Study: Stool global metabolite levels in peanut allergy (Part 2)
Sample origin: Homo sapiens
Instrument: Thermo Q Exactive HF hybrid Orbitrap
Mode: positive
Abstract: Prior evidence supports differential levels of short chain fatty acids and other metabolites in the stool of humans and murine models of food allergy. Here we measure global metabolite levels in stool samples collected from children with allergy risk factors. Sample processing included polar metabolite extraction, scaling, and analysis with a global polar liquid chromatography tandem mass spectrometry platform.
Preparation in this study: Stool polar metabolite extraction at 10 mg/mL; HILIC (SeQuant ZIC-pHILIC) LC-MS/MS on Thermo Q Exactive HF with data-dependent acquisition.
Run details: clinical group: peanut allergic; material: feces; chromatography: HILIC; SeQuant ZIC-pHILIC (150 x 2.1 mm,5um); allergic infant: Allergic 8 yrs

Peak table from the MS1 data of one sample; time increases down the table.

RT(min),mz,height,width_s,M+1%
8.31,452.1788,1.8e5,83,-
8.31,238.1294,1.7e5,36,-
8.31,147.0653,1.7e5,9,-
8.31,196.0973,1.5e5,9,-
8.31,188.0925,1.5e5,7,-
8.31,201.0878,1.4e5,29,-
8.31,322.1513,1.2e5,34,-
8.31,311.1198,1.2e5,18,-
8.31,347.1217,1.1e5,8,-
8.31,205.0830,9.8e4,15,-
8.33,342.1379,5.4e5,34,-
8.33,289.1379,3.4e5,26,19
8.33,297.1459,1.9e5,17,-
8.33,255.0962,1.9e5,17,-
8.33,202.1082,1.7e5,18,-
8.33,286.1270,1.6e5,19,-
8.33,278.1511,1.5e5,15,-
8.33,209.0193,1.3e5,10,-
8.33,401.1937,1.1e5,13,-
8.33,380.1570,1.1e5,16,-
8.33,404.1557,1.1e5,14,-
8.33,184.0720,1.0e5,10,-
8.33,147.0770,1.0e5,7,-
8.36,113.0004,4.9e5,13,-
8.36,234.1345,4.0e5,18,-
8.36,100.0763,3.2e5,22,-
8.36,151.0625,3.0e5,11,-
8.36,278.1484,2.0e5,17,-
8.36,196.0612,1.8e5,14,-
8.36,163.0605,1.6e5,32,-
8.36,327.1543,1.3e5,17,-
8.36,311.1232,1.2e5,14,-
8.36,227.1126,1.1e5,16,-
8.36,228.1242,1.1e5,15,-
8.36,304.1379,1.1e5,19,-
8.36,302.1248,9.2e4,25,-
8.38,113.0002,4.4e5,11,-
8.38,146.0816,4.1e5,22,-
8.38,289.1404,3.9e5,17,16
8.38,238.0810,3.4e5,16,-
8.38,138.0493,3.4e5,6,-
8.38,145.0500,2.5e5,19,-
8.38,127.0395,2.3e5,16,-
8.38,194.1027,2.3e5,17,-
8.38,231.1173,2.2e5,19,-
8.38,297.1429,1.8e5,18,-
8.38,258.1072,1.7e5,13,-
8.38,152.1286,1.4e5,38,-
8.38,227.1150,1.4e5,17,-
8.38,228.1225,9.9e4,17,-
8.40,255.1062,1.9e5,15,-
8.40,232.1190,1.9e5,36,-
8.40,208.0612,1.4e5,27,-
8.40,178.1080,1.4e5,12,-
8.40,209.0178,1.1e5,12,-
8.40,124.0398,9.1e4,40,-
8.42,144.9825,4.4e5,70,-
8.42,258.1098,1.7e5,21,-
8.42,141.0663,1.4e5,22,-
8.42,85.0290,1.2e5,18,-
8.42,255.1086,1.0e5,15,-
8.45,280.1397,5.2e5,17,10
8.45,97.0291,4.5e5,19,-
8.45,270.1171,3.8e5,32,-
8.45,278.0910,2.7e5,21,-
8.45,275.0750,2.6e5,31,-
8.45,213.1242,1.8e5,18,-
8.45,171.1496,1.7e5,24,-
8.45,273.1359,1.3e5,21,-
8.45,129.1028,1.2e5,14,-
8.45,282.1068,9.7e4,22,-
8.45,282.1096,9.3e4,22,-
8.47,173.0426,3.8e5,17,-
8.47,270.1195,3.6e5,28,-
8.47,213.0988,3.4e5,47,-
8.47,179.1071,2.7e5,13,-
8.47,168.0871,2.6e5,15,-
8.47,265.1058,1.7e5,17,-
8.47,165.0916,1.4e5,14,-
8.47,289.0926,1.2e5,16,-
8.47,195.1131,1.2e5,11,-
8.47,150.0764,9.9e4,23,-
8.50,261.1516,1.5e5,15,-
8.52,213.0992,2.9e5,22,-
8.54,280.1401,4.0e5,7,-
8.54,198.0224,2.3e5,13,-
8.54,223.1004,1.7e5,23,-
8.54,265.1034,1.6e5,15,-
8.54,200.1761,1.1e5,16,-
8.56,225.1128,3.1e5,15,-
8.56,218.1394,2.9e5,15,-
8.56,178.1079,2.1e5,18,-
8.56,146.9808,1.8e5,28,-
8.56,289.0901,1.6e5,6,-
8.56,274.1270,1.3e5,44,-
8.56,183.0658,1.3e5,15,-
8.56,195.1136,9.5e4,17,-
8.58,247.1293,1.9e5,41,-
8.58,206.1389,1.8e5,6,-
8.58,200.1033,1.8e5,21,-
8.58,153.0411,1.5e5,10,-
8.58,261.1222,1.5e5,22,-
8.58,186.1130,1.3e5,23,-
8.58,219.0865,1.2e5,14,-
8.58,74.0608,1.1e5,69,-
8.61,272.1228,2.0e5,36,-
8.61,200.1765,9.6e4,14,-
8.65,228.0871,5.1e5,12,-
8.65,156.0772,3.9e5,15,-
8.65,172.0721,1.7e5,14,-
8.65,261.1246,1.7e5,17,-
8.65,176.1283,1.3e5,26,-
8.65,296.0760,9.6e4,21,-
8.68,198.0874,4.3e5,15,-
8.68,274.1507,2.9e5,18,-
8.68,291.1068,1.5e5,22,-
8.68,247.1278,1.5e5,29,-
8.68,153.0413,1.4e5,8,-
8.68,172.0723,1.2e5,12,-
8.70,324.1300,4.5e5,23,-
8.70,274.1484,3.6e5,15,-
8.70,272.1253,3.6e5,17,-
8.70,182.0678,2.3e5,11,-
8.70,330.1529,2.2e5,53,29
8.70,234.0781,1.8e5,47,-
8.70,259.1276,1.2e5,42,-
8.70,165.0761,1.1e5,13,-
8.70,90.0920,1.0e5,33,-
8.70,131.0455,9.7e4,14,-
8.70,276.1452,9.3e4,11,-
8.72,279.1054,5.6e5,12,-
8.72,226.1078,3.5e5,19,-
8.72,244.0800,3.1e5,12,-
8.72,330.1562,2.5e5,40,26
8.72,329.0827,2.4e5,20,-
8.72,214.0913,2.2e5,50,-
8.72,386.2306,1.8e5,16,-
8.72,291.1036,1.4e5,17,-
8.72,306.1565,1.1e5,12,-
8.72,245.1144,9.1e4,26,-
8.72,247.0802,9.1e4,22,-
8.74,159.0769,2.7e5,14,-
8.74,81.0454,1.7e5,12,-
8.74,198.0975,1.3e5,12,-
8.74,259.1301,1.2e5,37,-
8.74,171.0768,1.2e5,14,-
8.74,127.0761,1.0e5,14,-
8.74,231.1714,1.0e5,19,-
8.77,208.1185,5.3e5,8,-
8.77,272.1348,5.2e5,12,-
8.77,164.0672,4.3e5,42,-
8.77,244.0936,3.6e5,4,-
8.77,182.0816,2.2e5,11,-
8.77,182.0675,2.2e5,18,-
8.77,228.0876,2.1e5,6,-
8.77,217.1183,2.1e5,21,-
8.77,210.0768,1.9e5,15,-
8.77,205.0827,1.4e5,17,-
8.77,122.0718,1.3e5,10,-
8.77,141.0663,1.2e5,7,-
8.77,100.0400,1.2e5,12,-
8.77,257.1311,1.2e5,16,-
8.77,184.1082,1.2e5,14,-
8.79,266.1145,3.6e5,15,17
8.79,201.0873,2.7e5,13,-
8.79,226.1083,2.5e5,5,-
8.79,386.2265,1.9e5,15,-
8.79,112.0762,1.8e5,14,-
8.79,284.1142,1.5e5,25,-
8.79,259.1860,1.1e5,19,-
8.79,360.1670,1.1e5,42,-
8.79,283.1660,1.0e5,11,-
8.79,245.1123,9.5e4,27,-
8.79,335.1430,9.4e4,23,-
8.79,158.0451,9.4e4,15,-
8.79,152.0710,9.4e4,19,-
8.79,306.1528,9.2e4,24,-
8.79,225.0963,9.1e4,20,-
8.82,324.1274,4.7e5,19,12
8.82,266.1123,3.4e5,13,18
8.82,158.0815,1.9e5,20,-
8.82,329.0861,1.9e5,33,-
8.82,217.0684,1.8e5,25,-
8.82,217.0694,1.7e5,18,-
8.82,182.0818,1.4e5,7,-
8.82,199.0693,1.4e5,8,-
8.82,275.1223,1.1e5,25,-
8.82,178.0713,1.0e5,12,-
8.82,264.1089,1.0e5,28,-
8.82,280.1025,1.0e5,51,-
8.82,118.0504,1.0e5,10,-
8.82,187.0719,1.0e5,18,-
8.82,244.1286,9.8e4,48,-
8.82,214.1082,9.8e4,13,-
8.82,180.1597,9.5e4,38,-
8.84,203.1030,4.0e5,20,-
8.84,173.0925,3.4e5,14,-
8.84,290.1219,3.4e5,38,17
8.84,277.1573,2.6e5,16,22
8.84,244.1169,1.6e5,21,-
8.84,274.1297,1.5e5,46,-
8.84,256.0797,1.5e5,13,-
8.84,221.1140,1.3e5,19,-
8.84,144.0660,1.2e5,12,-
8.84,246.0985,1.2e5,26,-
8.84,195.0865,1.1e5,23,-
8.84,255.1086,1.1e5,24,-
8.84,298.1513,1.1e5,15,-
8.84,242.1243,1.0e5,26,-
8.84,277.1391,9.6e4,20,-
8.84,362.1432,9.5e4,30,-
8.86,189.0760,1.3e5,12,-
8.86,252.0853,1.0e5,29,-
8.88,261.1433,2.8e5,41,-
8.88,128.0711,1.9e5,21,-
8.88,90.0556,1.9e5,25,-
8.88,331.1848,1.2e5,14,-
8.90,258.0961,4.0e5,29,-
8.90,290.1245,3.6e5,35,16
8.90,133.0610,3.3e5,15,-
8.90,357.1673,1.7e5,17,-
8.90,263.1088,1.5e5,19,-
8.90,195.0868,1.4e5,8,-
8.90,470.1846,1.4e5,18,-
8.90,169.0587,1.2e5,13,-
8.93,202.1075,5.4e5,13,-
8.93,258.0980,5.4e5,22,-
8.93,236.1839,5.1e5,29,-
8.93,404.1548,3.3e5,20,29
8.93,261.1456,2.8e5,46,-
8.93,192.0870,2.4e5,20,-
8.93,180.0693,2.2e5,7,-
8.93,100.0763,1.8e5,49,-
8.93,281.1507,1.3e5,19,-
8.93,327.1677,1.2e5,32,-
8.93,231.0988,1.1e5,10,-
8.93,169.0690,9.3e4,6,-
8.93,214.0717,9.2e4,10,-
8.93,306.1652,9.2e4,7,-
8.95,170.0926,5.6e5,16,-
8.95,130.1127,5.0e5,9,-
8.95,357.1634,2.4e5,14,-
8.95,263.1112,2.1e5,13,-
8.95,241.1279,1.8e5,16,-
8.95,266.1247,1.5e5,39,-
8.95,271.1273,1.4e5,20,-
8.95,205.0906,1.1e5,26,-
8.95,277.1405,1.1e5,11,-
8.95,352.1585,1.1e5,81,-
8.97,173.0383,4.6e5,14,-
8.97,222.1332,4.6e5,17,-
8.97,180.0690,2.8e5,10,-
8.97,266.1220,1.6e5,34,-
8.97,130.1020,1.3e5,15,-
8.97,214.0830,1.1e5,15,-
8.97,198.0880,1.1e5,10,-
8.97,327.1643,1.0e5,32,-
8.97,416.1741,9.9e4,27,-
8.97,295.1658,9.1e4,28,-
8.99,273.1430,2.0e5,16,-
8.99,273.1457,1.7e5,20,-
8.99,241.1292,1.6e5,11,-
8.99,127.1231,1.2e5,19,-
9.01,302.1331,4.7e5,16,13
9.01,404.1508,4.4e5,20,-
9.01,214.0912,1.9e5,23,-
9.01,271.1299,1.9e5,15,-
9.01,246.1632,1.8e5,19,-
9.01,351.1743,1.4e5,16,-
9.01,214.0813,1.4e5,10,-
9.01,380.1946,1.3e5,22,-
9.01,341.1757,1.2e5,15,-
9.01,281.1481,1.2e5,23,-
9.01,190.1270,1.1e5,29,-
9.01,280.1052,1.1e5,20,-
9.01,243.1049,9.8e4,20,-
9.01,130.4386,9.6e4,14,-
9.03,302.1357,4.3e5,19,-
9.03,131.0838,3.7e5,16,-
9.03,341.1719,1.6e5,18,-
9.03,128.0710,1.2e5,12,-
9.03,239.1035,9.1e4,32,-
9.06,135.1019,5.0e5,49,-
9.06,162.1129,4.6e5,4,-
9.06,139.0183,3.5e5,51,-
9.06,129.7343,2.0e5,14,-
9.06,130.4401,1.6e5,14,-
9.06,380.1910,1.6e5,14,-
9.06,163.1333,1.6e5,8,-
9.06,203.1033,1.5e5,7,-
9.06,152.1286,1.3e5,21,-
9.06,161.0925,1.3e5,22,-
9.06,95.0246,1.1e5,11,-
9.06,299.1613,9.3e4,22,-
9.06,454.1908,9.2e4,34,-
9.09,118.1100,3.8e5,7,-
9.09,123.0970,2.7e5,10,-
9.09,296.0974,2.3e5,19,-
9.09,296.1003,1.9e5,18,-
9.09,130.1399,1.5e5,11,-
9.09,309.1360,1.3e5,24,-
9.09,130.1032,1.2e5,11,-
9.09,130.0710,1.2e5,16,-
9.09,474.1613,1.1e5,56,-
9.09,169.0694,1.1e5,10,-
9.09,421.1291,1.1e5,29,-
9.09,190.1441,1.1e5,14,-
9.09,331.2332,9.2e4,8,-
9.11,214.1183,4.8e5,18,-
9.11,130.0607,4.6e5,7,-
9.11,201.0949,3.2e5,10,-
9.11,159.1133,1.5e5,5,-
9.11,299.1590,1.4e5,15,-
9.11,252.0877,1.1e5,27,-
9.11,144.1022,1.1e5,18,-
9.11,312.1301,1.0e5,49,-
9.11,162.0547,9.8e4,5,-
9.11,304.1403,9.8e4,22,-
9.11,442.1899,9.7e4,13,-
9.11,386.1461,9.4e4,4,-
9.13,218.1578,2.3e5,7,-
9.15,195.0770,1.5e5,13,-
9.15,198.1972,1.2e5,34,-
9.17,316.1376,4.7e5,17,19
9.17,214.1193,4.6e5,15,-
9.17,276.1565,2.5e5,7,-
9.17,278.1247,2.4e5,38,-
9.17,254.1245,1.7e5,16,-
9.17,240.0854,1.3e5,8,-
9.17,268.1164,1.2e5,20,-
9.17,198.1970,1.0e5,24,-
9.17,346.1590,9.4e4,18,-
9.20,316.1402,4.6e5,17,19
9.20,123.0972,2.6e5,8,-
9.20,224.0545,2.2e5,17,-
9.20,162.0555,1.6e5,11,-
9.20,180.0872,1.3e5,19,-
9.20,163.1331,1.2e5,12,-
9.20,119.0837,1.2e5,17,-
9.20,346.1690,1.1e5,17,-
9.20,114.0667,1.1e5,14,-
9.20,261.0858,9.2e4,20,-
9.22,133.0611,5.6e5,10,-
9.22,236.1838,4.0e5,39,-
9.22,177.0875,3.0e5,11,-
9.22,260.1228,2.7e5,20,-
9.22,318.1642,2.6e5,17,13
9.22,219.1048,1.7e5,14,-
9.22,88.0763,1.6e5,26,-
9.22,185.0639,1.6e5,12,-
9.22,351.1242,1.6e5,19,-
9.22,216.0988,1.5e5,13,-
9.22,284.0973,1.5e5,19,-
9.22,331.2339,1.5e5,15,-
9.22,312.1271,1.2e5,11,-
9.22,351.1278,1.2e5,19,-
9.22,147.0479,1.2e5,16,-
9.22,356.1352,9.2e4,36,-
9.22,204.1422,9.1e4,12,-
9.25,164.0742,3.0e5,12,-
9.25,194.1019,3.0e5,10,-
9.25,260.1252,2.8e5,22,-
9.25,204.1232,2.7e5,15,-
9.25,224.1130,2.4e5,32,-
9.25,224.0563,1.9e5,14,-
9.25,284.1002,1.8e5,18,-
9.25,314.0861,1.6e5,17,-
9.25,254.1220,1.2e5,23,-
9.25,474.1560,1.2e5,35,-
9.25,214.1081,1.2e5,32,-
9.25,268.1190,1.2e5,16,-
9.25,331.2355,1.1e5,13,-
9.27,318.1673,2.4e5,17,14
9.27,325.1739,1.4e5,23,-
9.27,90.0556,1.1e5,29,-
9.27,115.0508,1.1e5,10,-
9.27,367.1478,1.1e5,17,-
9.27,205.0815,1.1e5,22,-
9.29,116.0482,5.4e5,5,-
9.29,194.1029,3.4e5,15,-
9.29,425.1607,2.3e5,22,-
9.29,314.0829,2.0e5,19,-
9.29,425.1651,2.0e5,20,-
9.29,205.0828,1.4e5,19,-
9.29,325.1773,1.2e5,20,-
9.29,220.0811,1.1e5,8,-
9.29,399.1761,9.6e4,30,-
9.31,250.1272,1.5e5,34,-
9.31,257.1117,1.5e5,23,-
9.33,228.0318,5.4e5,19,-
9.33,144.9826,3.9e5,13,-
9.33,216.0877,1.5e5,10,-
9.33,124.0890,1.3e5,6,-
9.33,274.1408,1.2e5,13,-
9.33,254.1485,9.3e4,10,-
9.36,224.0907,3.1e5,13,-
9.36,224.0926,2.9e5,15,-
9.36,147.1211,2.6e5,9,-
9.36,234.0961,2.5e5,27,-
9.36,171.1498,1.4e5,9,-
